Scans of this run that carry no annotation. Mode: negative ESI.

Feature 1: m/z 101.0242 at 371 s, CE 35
50.2696 83
51.6260 90
57.0342 100
60.2910 92
60.9695 81
75.2436 89
76.3462 87
86.6373 83
92.4881 84
92.6196 77
97.6011 89
98.4377 98

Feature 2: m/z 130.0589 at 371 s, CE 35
61.9881 100

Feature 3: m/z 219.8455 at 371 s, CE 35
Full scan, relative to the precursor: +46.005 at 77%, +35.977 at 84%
104.1163 98
113.8510 81
149.9697 97
149.9882 98
150.0013 90
172.9688 100

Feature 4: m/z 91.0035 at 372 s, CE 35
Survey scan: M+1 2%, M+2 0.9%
70.3734 100
71.4923 89
71.4965 85

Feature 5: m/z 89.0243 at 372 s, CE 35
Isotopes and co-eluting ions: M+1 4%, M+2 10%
50.5319 16
55.3250 17
69.3684 16
70.3829 16
70.8492 16
76.6047 18
89.0241 100

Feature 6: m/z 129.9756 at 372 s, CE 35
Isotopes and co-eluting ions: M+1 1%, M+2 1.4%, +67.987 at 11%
61.9881 100

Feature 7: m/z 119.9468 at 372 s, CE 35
54.0692 7
61.9880 100
62.8148 8
69.2087 8
90.6390 8

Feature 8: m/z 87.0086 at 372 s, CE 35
51.2295 82
63.1759 100
63.2579 79

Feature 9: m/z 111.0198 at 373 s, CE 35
91.6943 99
105.3660 90
106.4745 100

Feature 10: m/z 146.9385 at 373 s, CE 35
61.9881 100

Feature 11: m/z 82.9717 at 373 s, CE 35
55.4773 82
57.3001 83
61.6011 86
63.3790 86
69.6636 81
71.7598 100
73.1952 90
79.9168 74
81.1992 91

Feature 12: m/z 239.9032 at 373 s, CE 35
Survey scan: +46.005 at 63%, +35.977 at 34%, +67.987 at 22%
50.1596 42
100.1798 50
128.0249 46
173.5560 100
193.4239 44

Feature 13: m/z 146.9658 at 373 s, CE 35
61.9881 100

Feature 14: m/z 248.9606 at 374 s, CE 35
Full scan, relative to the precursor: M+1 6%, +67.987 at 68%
53.3970 6
59.5736 6
92.7041 8
94.8450 6
109.2703 6
112.9853 100
115.6814 7
130.4741 7
145.2936 6
169.4915 7

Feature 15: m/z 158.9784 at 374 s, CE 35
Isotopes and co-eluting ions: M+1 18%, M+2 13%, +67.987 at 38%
52.9542 9
68.9953 21
102.9884 100
130.9833 74

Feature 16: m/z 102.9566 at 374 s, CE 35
50.8088 72
52.9734 70
60.7896 100
66.5640 82
78.4459 75
81.5290 71
91.1786 84
96.9491 81

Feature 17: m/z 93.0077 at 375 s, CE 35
51.6093 93
55.3390 98
71.4722 91
74.1088 97
77.9195 89
81.7412 98
86.2991 100
86.4762 92
86.5812 98
87.7159 87

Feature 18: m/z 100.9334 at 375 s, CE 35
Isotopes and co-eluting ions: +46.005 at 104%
65.8428 91
65.9008 94
93.7893 100
97.1738 98

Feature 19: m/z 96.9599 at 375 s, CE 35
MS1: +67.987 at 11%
50.9342 12
78.9587 100
79.9571 58
96.9598 96

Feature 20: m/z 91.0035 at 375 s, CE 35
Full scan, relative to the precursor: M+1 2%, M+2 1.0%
50.4718 80
55.9267 81
62.7515 83
75.6372 100
83.6983 82

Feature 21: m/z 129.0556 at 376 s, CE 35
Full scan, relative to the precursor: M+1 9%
61.9879 100
76.0413 48
98.9387 61
124.0364 51

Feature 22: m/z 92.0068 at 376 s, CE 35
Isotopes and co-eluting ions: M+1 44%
50.3079 86
52.0393 88
53.0081 96
69.4436 100
79.7350 88
84.3854 84

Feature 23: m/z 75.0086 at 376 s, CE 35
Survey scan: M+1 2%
75.0082 100

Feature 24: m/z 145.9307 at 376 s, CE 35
51.0193 25
55.2977 23
61.9879 100
69.2888 22
72.2680 23
73.4625 21
80.1426 25
86.4715 22
111.7872 25
135.1786 22
143.6059 28

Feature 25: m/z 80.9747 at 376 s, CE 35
53.9661 84
58.9490 90
63.3863 80
68.6140 100

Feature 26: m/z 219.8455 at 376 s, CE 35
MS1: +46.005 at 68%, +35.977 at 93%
50.1359 88
55.5730 89
66.5000 89
75.8522 100
83.8617 84
91.4673 94
94.8044 84
138.5511 99
149.2372 88
155.0391 94
165.0492 90
165.4758 86
208.8153 88

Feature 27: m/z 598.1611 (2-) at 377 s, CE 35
61.9879 18
78.9587 38
121.3427 16
125.5575 20
146.9654 38
158.9249 19
174.3230 17
180.8769 18
228.5280 17
237.5059 15
284.8571 16
378.5760 18
384.9844 23
402.2786 15
402.9948 29
411.5735 16
598.1600 100
617.2347 16

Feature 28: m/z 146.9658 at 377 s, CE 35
61.9881 100

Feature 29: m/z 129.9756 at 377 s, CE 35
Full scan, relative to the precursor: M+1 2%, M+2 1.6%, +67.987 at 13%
61.9881 100

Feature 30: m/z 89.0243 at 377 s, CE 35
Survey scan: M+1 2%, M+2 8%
52.5161 17
55.3669 17
57.3193 18
59.1160 17
59.8379 18
66.6861 15
74.0749 16
78.2893 16
84.4125 16
89.0240 100

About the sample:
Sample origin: Vibrio cholerae
Mass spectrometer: Thermo Fusion Orbitrap
Study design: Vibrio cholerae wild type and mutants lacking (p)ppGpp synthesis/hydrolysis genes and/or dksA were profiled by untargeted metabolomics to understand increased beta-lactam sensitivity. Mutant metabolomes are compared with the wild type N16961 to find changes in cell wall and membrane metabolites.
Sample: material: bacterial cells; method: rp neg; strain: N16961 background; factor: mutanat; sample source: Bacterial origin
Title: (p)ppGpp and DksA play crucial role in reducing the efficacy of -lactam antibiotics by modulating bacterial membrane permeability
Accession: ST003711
